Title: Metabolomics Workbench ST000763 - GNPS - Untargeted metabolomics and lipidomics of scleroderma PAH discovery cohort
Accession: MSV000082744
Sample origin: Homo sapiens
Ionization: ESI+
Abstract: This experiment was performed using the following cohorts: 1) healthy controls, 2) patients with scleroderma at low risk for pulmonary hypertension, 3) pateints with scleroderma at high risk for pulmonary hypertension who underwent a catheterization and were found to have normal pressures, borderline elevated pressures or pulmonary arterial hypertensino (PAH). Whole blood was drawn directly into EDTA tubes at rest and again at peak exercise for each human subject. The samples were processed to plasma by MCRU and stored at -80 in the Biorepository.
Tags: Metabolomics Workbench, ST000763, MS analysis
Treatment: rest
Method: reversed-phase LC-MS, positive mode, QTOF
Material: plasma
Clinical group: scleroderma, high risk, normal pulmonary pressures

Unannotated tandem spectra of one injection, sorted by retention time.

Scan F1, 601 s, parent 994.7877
| mass | norm. int. |
| :--- | :--- |
| 994.7780 | 100 |
| 649.5162 | 12 |
| 445.3686 | 6 |
| 429.3708 | 6 |
| 959.7302 | 2 |
| 695.5155 | 2 |
| 925.7113 | 2 |
| 88.1138 | 2 |
| 116.1455 | 2 |
| 876.7482 | 2 |

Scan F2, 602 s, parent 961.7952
| mass | norm. int. |
| :--- | :--- |
| 961.7948 | 100 |
| 876.7121 | 11 |
| 59.0632 | 4 |
| 901.7256 | 2 |
| 903.7350 | 1 |
| 944.7906 | 1 |
| 926.7828 | 1 |

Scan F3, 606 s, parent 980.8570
| mass | norm. int. |
| :--- | :--- |
| 980.8511 | 100 |
| 963.7291 | 22 |
| 102.1293 | 10 |
| 291.2334 | 2 |
| 655.4979 | 2 |
| 945.8079 | 1 |
| 100.1126 | 1 |
| 895.7300 | 1 |

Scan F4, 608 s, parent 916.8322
| mass | norm. int. |
| :--- | :--- |
| 916.8226 | 100 |
| 88.1134 | 33 |
| 603.5302 | 20 |
| 601.5159 | 10 |
| 899.7561 | 3 |
| 617.5103 | 1 |

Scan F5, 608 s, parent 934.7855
| mass | norm. int. |
| :--- | :--- |
| 934.7786 | 100 |
| 852.7056 | 20 |
| 589.5126 | 14 |
| 917.7571 | 5 |
| 587.5009 | 4 |
| 637.5170 | 4 |
| 613.5181 | 3 |
| 916.8392 | 3 |
| 647.4982 | 2 |
| 649.5131 | 2 |

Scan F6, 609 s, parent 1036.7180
| mass | norm. int. |
| :--- | :--- |
| 1036.7102 | 100 |
| 951.7332 | 62 |
| 878.7264 | 27 |
| 978.7462 | 7 |
| 977.7051 | 6 |
| 954.7522 | 4 |
| 877.7380 | 3 |
| 951.6771 | 2 |
| 927.7331 | 2 |
| 877.7085 | 2 |

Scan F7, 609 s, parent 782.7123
| mass | norm. int. |
| :--- | :--- |
| 782.7219 | 100 |
| 509.4558 | 41 |
| 537.4896 | 35 |
| 523.4716 | 34 |
| 184.0739 | 17 |
| 551.5001 | 8 |
| 495.4391 | 7 |
| 565.5319 | 3 |
| 641.5859 | 2 |
| 481.4325 | 2 |

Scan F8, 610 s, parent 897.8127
| mass | norm. int. |
| :--- | :--- |
| 576.5053 | 100 |
| 578.5212 | 91 |
| 880.7446 | 69 |
| 575.5029 | 60 |
| 624.5054 | 57 |
| 577.5181 | 42 |
| 600.5052 | 30 |
| 623.5013 | 25 |
| 598.4900 | 25 |
| 550.4886 | 16 |

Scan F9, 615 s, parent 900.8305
| mass | norm. int. |
| :--- | :--- |
| 601.5098 | 100 |
| 883.7622 | 96 |
| 603.5245 | 89 |
| 600.5043 | 74 |
| 602.5208 | 68 |
| 605.5388 | 47 |
| 604.5361 | 44 |
| 599.4987 | 31 |
| 627.5235 | 22 |
| 576.5044 | 16 |

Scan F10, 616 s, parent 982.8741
| mass | norm. int. |
| :--- | :--- |
| 982.8703 | 100 |
| 102.1284 | 14 |
| 965.7351 | 3 |
| 100.1136 | 1 |
| 88.1133 | 1 |

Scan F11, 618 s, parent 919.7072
| mass | norm. int. |
| :--- | :--- |
| 919.7126 | 100 |
| 88.1136 | 39 |
| 604.5364 | 8 |
| 89.1170 | 4 |
| 603.5328 | 4 |
| 853.7231 | 2 |
| 916.9088 | 1 |

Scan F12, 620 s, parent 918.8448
| mass | norm. int. |
| :--- | :--- |
| 918.8414 | 100 |
| 88.1137 | 44 |
| 613.8899 | 11 |
| 603.5345 | 4 |
| 605.5501 | 2 |
| 614.8976 | 2 |

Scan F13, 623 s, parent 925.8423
| mass | norm. int. |
| :--- | :--- |
| 604.5381 | 100 |
| 603.5347 | 54 |
| 908.7784 | 49 |
| 624.5066 | 28 |
| 628.5372 | 28 |
| 626.5231 | 24 |
| 578.5230 | 17 |
| 623.5022 | 14 |
| 625.5189 | 12 |
| 627.5350 | 12 |

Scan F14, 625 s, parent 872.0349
| mass | norm. int. |
| :--- | :--- |
| 854.7384 | 100 |
| 853.8392 | 71 |
| 854.8431 | 55 |
| 576.5112 | 54 |
| 574.4975 | 54 |
| 572.5662 | 34 |
| 598.4680 | 33 |
| 597.4789 | 33 |
| 575.4999 | 30 |
| 599.5023 | 26 |

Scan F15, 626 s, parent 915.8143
| mass | norm. int. |
| :--- | :--- |
| 915.8091 | 100 |
| 611.8781 | 92 |
| 612.8833 | 69 |
| 610.8700 | 56 |
| 613.8880 | 25 |
| 609.8630 | 5 |
| 897.8702 | 4 |
| 59.0629 | 4 |
| 614.8944 | 3 |

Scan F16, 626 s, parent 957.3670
| mass | norm. int. |
| :--- | :--- |
| 957.3645 | 100 |
| 59.0630 | 4 |
| 652.5310 | 2 |
| 674.5177 | 2 |
| 940.7554 | 2 |
| 626.5248 | 2 |
| 675.5349 | 1 |
| 954.7214 | 1 |

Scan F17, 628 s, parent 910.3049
| mass | norm. int. |
| :--- | :--- |
| 910.2921 | 100 |
| 905.7576 | 34 |
| 608.8636 | 20 |
| 610.8704 | 14 |
| 609.8728 | 12 |
| 607.8551 | 12 |
| 605.8402 | 12 |
| 606.8536 | 12 |
| 612.8727 | 7 |
| 831.4937 | 7 |

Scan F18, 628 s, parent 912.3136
| mass | norm. int. |
| :--- | :--- |
| 912.3041 | 100 |
| 608.8611 | 21 |
| 591.5352 | 20 |
| 609.8657 | 19 |
| 607.8511 | 15 |
| 612.8818 | 11 |
| 610.8712 | 10 |
| 611.8768 | 9 |
| 895.7717 | 7 |
| 613.5172 | 5 |

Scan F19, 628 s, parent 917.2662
| mass | norm. int. |
| :--- | :--- |
| 612.8828 | 100 |
| 613.8895 | 56 |
| 611.8773 | 10 |
| 614.8880 | 5 |
| 917.2617 | 4 |

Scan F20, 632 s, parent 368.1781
| mass | norm. int. |
| :--- | :--- |
| 88.1131 | 100 |
| 281.2000 | 61 |
| 368.1796 | 60 |
| 351.1769 | 39 |
| 333.2156 | 38 |
| 146.1075 | 38 |
| 281.1051 | 35 |
| 102.0880 | 29 |
| 101.0647 | 21 |
| 351.2430 | 19 |

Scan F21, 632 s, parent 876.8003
| mass | norm. int. |
| :--- | :--- |
| 577.5143 | 100 |
| 603.5298 | 82 |
| 876.7959 | 60 |
| 579.4527 | 19 |
| 859.7709 | 17 |
| 265.2520 | 7 |
| 579.0886 | 5 |
| 873.9999 | 4 |
| 575.5012 | 4 |
| 605.5370 | 4 |

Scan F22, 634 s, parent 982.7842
| mass | norm. int. |
| :--- | :--- |
| 881.7532 | 100 |
| 982.7923 | 30 |
| 965.7206 | 8 |
| 965.7964 | 6 |
| 578.5221 | 4 |
| 922.6666 | 3 |
| 922.7029 | 3 |
| 897.7415 | 3 |

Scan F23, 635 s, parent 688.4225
| mass | norm. int. |
| :--- | :--- |
| 369.3517 | 100 |
| 133.0927 | 4 |
| 503.2914 | 4 |

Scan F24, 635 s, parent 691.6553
| mass | norm. int. |
| :--- | :--- |
| 370.3553 | 100 |
| 369.3516 | 82 |
| 674.5941 | 4 |
| 161.1328 | 3 |

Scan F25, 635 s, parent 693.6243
| mass | norm. int. |
| :--- | :--- |
| 371.3593 | 100 |
| 370.3550 | 84 |
| 693.6276 | 78 |
| 372.3620 | 40 |
| 369.3516 | 28 |
| 578.5215 | 7 |
| 676.5984 | 5 |

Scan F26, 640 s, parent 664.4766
| mass | norm. int. |
| :--- | :--- |
| 369.3498 | 100 |
| 629.5308 | 17 |
| 577.4166 | 9 |
| 647.4529 | 7 |
| 496.2609 | 5 |
| 608.3852 | 5 |
| 647.5810 | 5 |
| 647.5569 | 3 |
| 367.3389 | 3 |

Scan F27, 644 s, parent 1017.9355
| mass | norm. int. |
| :--- | :--- |
| 1017.9285 | 100 |
| 369.3510 | 31 |
| 959.8035 | 4 |
| 957.7318 | 2 |
| 737.7027 | 1 |
| 647.5718 | 1 |
| 895.7758 | 1 |
| 102.1286 | 1 |
| 883.7647 | 1 |
| 649.5818 | 1 |

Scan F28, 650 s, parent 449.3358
| mass | norm. int. |
| :--- | :--- |
| 449.3395 | 100 |
| 59.0636 | 52 |
| 102.1288 | 20 |
| 88.1135 | 8 |
| 103.1276 | 2 |

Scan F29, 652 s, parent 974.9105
| mass | norm. int. |
| :--- | :--- |
| 974.9041 | 100 |
| 873.7746 | 50 |
| 872.7719 | 13 |
| 88.1136 | 11 |
| 603.5239 | 2 |
| 581.5370 | 2 |
| 957.9266 | 2 |
| 580.5201 | 2 |

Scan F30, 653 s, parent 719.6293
| mass | norm. int. |
| :--- | :--- |
| 719.6306 | 100 |
| 369.3508 | 44 |
| 604.5311 | 11 |
| 161.1310 | 3 |
| 147.1154 | 2 |
| 243.2135 | 1 |
| 370.3455 | 1 |

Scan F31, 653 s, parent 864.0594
| mass | norm. int. |
| :--- | :--- |
| 564.5405 | 100 |
| 590.5552 | 77 |
| 563.5357 | 53 |
| 589.5518 | 30 |
| 846.7903 | 26 |
| 578.5193 | 20 |
| 577.5165 | 11 |

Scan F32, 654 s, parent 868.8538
| mass | norm. int. |
| :--- | :--- |
| 581.5381 | 100 |
| 580.5353 | 94 |
| 579.5320 | 34 |

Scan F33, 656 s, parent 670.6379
| mass | norm. int. |
| :--- | :--- |
| 370.3550 | 100 |
| 371.3585 | 71 |
| 670.6387 | 48 |
| 369.3513 | 42 |

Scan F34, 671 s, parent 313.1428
| mass | norm. int. |
| :--- | :--- |
| 149.0232 | 100 |
| 91.0553 | 71 |
| 313.1435 | 49 |
| 205.0846 | 32 |
| 239.0683 | 7 |
| 88.1133 | 5 |
| 102.1279 | 4 |
| 105.0299 | 4 |
| 212.1298 | 4 |
| 269.0421 | 4 |

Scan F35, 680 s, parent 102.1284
| mass | norm. int. |
| :--- | :--- |
| 102.1287 | 100 |
| 60.0478 | 51 |
| 60.0844 | 42 |
| 58.0683 | 14 |
| 74.0987 | 9 |
| 72.0836 | 3 |
| 57.0727 | 2 |

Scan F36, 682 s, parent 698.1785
| mass | norm. int. |
| :--- | :--- |
| 638.1572 | 100 |
| 698.1788 | 62 |
| 594.1647 | 19 |
| 521.1394 | 11 |
| 656.1697 | 9 |

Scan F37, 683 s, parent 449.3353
| mass | norm. int. |
| :--- | :--- |
| 449.3405 | 100 |
| 59.0630 | 58 |
| 102.1285 | 5 |

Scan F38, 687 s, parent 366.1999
| mass | norm. int. |
| :--- | :--- |
| 279.0925 | 100 |
| 88.1131 | 81 |
| 366.1978 | 34 |
| 201.0449 | 10 |
| 223.1077 | 3 |
| 331.2528 | 3 |

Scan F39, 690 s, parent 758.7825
| mass | norm. int. |
| :--- | :--- |
| 758.7749 | 100 |
| 741.7477 | 67 |
| 461.5078 | 34 |
| 184.0733 | 31 |
| 478.5327 | 5 |
| 557.5983 | 4 |
| 279.2315 | 3 |
| 629.6240 | 3 |
| 298.2753 | 3 |
| 111.1180 | 2 |

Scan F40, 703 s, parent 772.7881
| mass | norm. int. |
| :--- | :--- |
| 772.7891 | 100 |
| 755.7607 | 68 |
| 475.5231 | 35 |
| 492.5499 | 6 |
| 279.2318 | 4 |
| 571.6152 | 4 |
| 298.2742 | 3 |
| 643.6328 | 3 |
| 97.1019 | 2 |

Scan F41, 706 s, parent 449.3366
| mass | norm. int. |
| :--- | :--- |
| 449.3391 | 100 |
| 59.0630 | 47 |
| 102.1286 | 4 |

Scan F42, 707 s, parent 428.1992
| mass | norm. int. |
| :--- | :--- |
| 102.1284 | 100 |
| 88.1136 | 80 |
| 428.1975 | 72 |
| 185.1170 | 7 |
| 271.1525 | 5 |
| 341.2266 | 4 |
| 367.9786 | 4 |
| 368.1107 | 3 |

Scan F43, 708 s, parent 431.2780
| mass | norm. int. |
| :--- | :--- |
| 88.1139 | 100 |
| 378.9160 | 56 |
| 102.1280 | 39 |
| 326.9315 | 35 |
| 371.1996 | 32 |
| 89.1162 | 25 |
| 371.1651 | 22 |
| 413.9464 | 20 |
| 396.9327 | 20 |
| 103.1313 | 19 |

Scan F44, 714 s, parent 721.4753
| mass | norm. int. |
| :--- | :--- |
| 721.4741 | 100 |
| 661.1428 | 12 |
| 606.5522 | 9 |
| 451.2186 | 4 |
| 679.1423 | 2 |
| 617.1625 | 2 |
| 623.4921 | 2 |
| 616.1732 | 1 |
| 580.5363 | 1 |
| 522.1384 | 1 |

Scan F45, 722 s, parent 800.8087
| mass | norm. int. |
| :--- | :--- |
| 800.8193 | 100 |
| 783.7936 | 57 |
| 503.5542 | 30 |
| 520.5805 | 5 |
| 392.2877 | 4 |
| 279.2321 | 3 |
| 671.6691 | 3 |
| 391.2826 | 2 |
| 298.2729 | 2 |
| 545.5262 | 2 |

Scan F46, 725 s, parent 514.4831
| mass | norm. int. |
| :--- | :--- |
| 514.4824 | 100 |
| 88.1133 | 84 |
| 413.2668 | 37 |

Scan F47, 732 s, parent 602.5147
| mass | norm. int. |
| :--- | :--- |
| 602.5162 | 100 |
| 88.1133 | 43 |
| 537.2440 | 2 |

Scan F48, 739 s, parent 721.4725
| mass | norm. int. |
| :--- | :--- |
| 721.4725 | 100 |
| 661.1414 | 12 |
| 606.5514 | 7 |
| 451.2191 | 4 |
| 617.1631 | 1 |
| 679.1511 | 1 |
| 580.5363 | 1 |
| 623.5027 | 1 |
| 616.1710 | 1 |
| 660.1459 | 1 |

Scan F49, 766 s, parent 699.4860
| mass | norm. int. |
| :--- | :--- |
| 699.4879 | 100 |
| 639.1595 | 58 |
| 601.5137 | 22 |
| 579.5331 | 16 |
| 595.1703 | 11 |
| 522.1408 | 7 |
| 657.1703 | 5 |
| 638.1578 | 4 |

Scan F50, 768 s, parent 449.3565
| mass | norm. int. |
| :--- | :--- |
| 59.0633 | 100 |
| 102.1283 | 6 |

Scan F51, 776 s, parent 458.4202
| mass | norm. int. |
| :--- | :--- |
| 88.1135 | 100 |
| 458.4195 | 74 |
| 398.2967 | 28 |
| 441.3219 | 10 |
| 441.2777 | 5 |
| 102.1288 | 5 |
| 315.1836 | 4 |
| 371.2162 | 4 |
| 397.2914 | 3 |
| 254.1273 | 3 |

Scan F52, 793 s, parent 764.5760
| mass | norm. int. |
| :--- | :--- |
| 764.5739 | 100 |
| 617.1792 | 73 |
| 616.1742 | 15 |
| 579.5349 | 12 |
| 102.1284 | 9 |

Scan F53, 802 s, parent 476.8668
| mass | norm. int. |
| :--- | :--- |
| 398.8375 | 100 |
| 128.9525 | 68 |
| 416.9839 | 61 |
| 88.1146 | 56 |
| 416.9672 | 51 |
| 416.8505 | 51 |
| 458.8781 | 43 |
| 459.2734 | 43 |
| 458.8004 | 43 |
| 433.0174 | 31 |

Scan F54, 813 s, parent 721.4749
| mass | norm. int. |
| :--- | :--- |
| 721.4755 | 100 |
| 661.1420 | 12 |
| 606.5512 | 8 |
| 451.2175 | 5 |
| 617.1575 | 2 |
| 679.1531 | 2 |
| 623.5003 | 1 |
| 616.1699 | 1 |
| 522.1425 | 1 |
| 660.1376 | 1 |

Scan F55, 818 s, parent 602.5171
| mass | norm. int. |
| :--- | :--- |
| 602.5170 | 100 |
| 88.1133 | 43 |
| 525.2243 | 2 |

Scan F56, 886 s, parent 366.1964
| mass | norm. int. |
| :--- | :--- |
| 279.0938 | 100 |
| 88.1130 | 73 |
| 366.2001 | 34 |
| 201.0462 | 12 |

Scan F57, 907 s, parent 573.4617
| mass | norm. int. |
| :--- | :--- |
| 573.4656 | 100 |
| 59.0633 | 19 |
| 513.1867 | 2 |
| 522.2989 | 2 |
| 538.3253 | 1 |
| 182.1651 | 1 |
| 182.1907 | 1 |
| 356.2870 | 1 |
| 513.2231 | 1 |
| 88.1143 | 1 |

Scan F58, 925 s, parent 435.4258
| mass | norm. int. |
| :--- | :--- |
| 88.1132 | 100 |
| 435.4295 | 97 |
| 352.1980 | 26 |
| 348.3274 | 11 |
| 352.1692 | 5 |
| 127.0864 | 5 |
| 102.1285 | 4 |
| 355.2795 | 4 |
| 348.2019 | 4 |
| 84.0824 | 4 |

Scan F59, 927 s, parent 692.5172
| mass | norm. int. |
| :--- | :--- |
| 577.5186 | 100 |
| 692.5236 | 34 |
| 632.1713 | 22 |
| 675.4930 | 5 |
| 369.3550 | 3 |

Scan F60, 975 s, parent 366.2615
| mass | norm. int. |
| :--- | :--- |
| 279.0937 | 100 |
| 88.1136 | 67 |
| 366.2622 | 22 |
| 201.0455 | 9 |
| 331.2504 | 4 |

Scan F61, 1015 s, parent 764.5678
| mass | norm. int. |
| :--- | :--- |
| 764.5735 | 100 |
| 617.1794 | 50 |
| 579.5332 | 12 |
| 616.1763 | 12 |
| 102.1287 | 9 |
| 88.1132 | 2 |
| 413.2616 | 2 |

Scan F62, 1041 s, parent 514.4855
| mass | norm. int. |
| :--- | :--- |
| 514.4825 | 100 |
| 88.1137 | 82 |
| 413.2654 | 61 |
| 102.1288 | 3 |

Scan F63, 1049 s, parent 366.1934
| mass | norm. int. |
| :--- | :--- |
| 279.0937 | 100 |
| 88.1131 | 74 |
| 201.0457 | 10 |

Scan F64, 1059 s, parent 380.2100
| mass | norm. int. |
| :--- | :--- |
| 102.1287 | 100 |
| 279.0940 | 51 |
| 88.1134 | 18 |
| 363.3140 | 7 |
| 259.9401 | 6 |
| 319.8760 | 4 |
| 201.0465 | 4 |
| 297.1584 | 3 |

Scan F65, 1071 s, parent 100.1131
| mass | norm. int. |
| :--- | :--- |
| 100.1131 | 100 |
| 55.0576 | 97 |
| 83.0871 | 75 |
| 53.0418 | 4 |
| 58.0680 | 3 |

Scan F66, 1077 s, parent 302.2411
| mass | norm. int. |
| :--- | :--- |
| 88.1135 | 100 |
| 302.2386 | 36 |
| 285.2145 | 33 |
| 267.1918 | 19 |
| 215.1498 | 17 |
| 285.3055 | 10 |
| 215.1620 | 10 |
| 215.1037 | 9 |
| 163.0778 | 8 |
| 181.9874 | 7 |

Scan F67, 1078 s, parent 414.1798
| mass | norm. int. |
| :--- | :--- |
| 88.1133 | 100 |
| 102.1285 | 29 |
| 414.1805 | 24 |
| 302.1449 | 3 |

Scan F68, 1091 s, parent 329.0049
| mass | norm. int. |
| :--- | :--- |
| 98.9852 | 100 |
| 329.0073 | 84 |
| 252.9975 | 49 |
| 174.9916 | 47 |
| 176.9871 | 18 |
| 251.0019 | 17 |
| 270.1513 | 10 |
| 102.1309 | 4 |
| 312.1594 | 4 |
| 285.3002 | 3 |

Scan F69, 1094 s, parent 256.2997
| mass | norm. int. |
| :--- | :--- |
| 256.2987 | 100 |
| 239.1376 | 19 |
| 163.0750 | 13 |
| 127.0859 | 5 |
| 105.0346 | 4 |
| 214.1542 | 3 |
| 60.0833 | 2 |
| 84.0823 | 1 |
| 85.0402 | 1 |
| 59.0523 | 1 |

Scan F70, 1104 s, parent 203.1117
| mass | norm. int. |
| :--- | :--- |
| 82.9996 | 100 |
| 143.0555 | 94 |
| 101.0089 | 72 |
| 203.1117 | 50 |
| 143.0211 | 20 |
| 173.1109 | 16 |
| 102.0922 | 13 |
| 101.9517 | 10 |
| 161.0641 | 10 |
| 128.9558 | 9 |

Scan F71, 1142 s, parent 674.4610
| mass | norm. int. |
| :--- | :--- |
| 674.4625 | 100 |
| 614.1810 | 43 |
| 88.1134 | 15 |
| 616.1793 | 9 |
| 555.1751 | 2 |
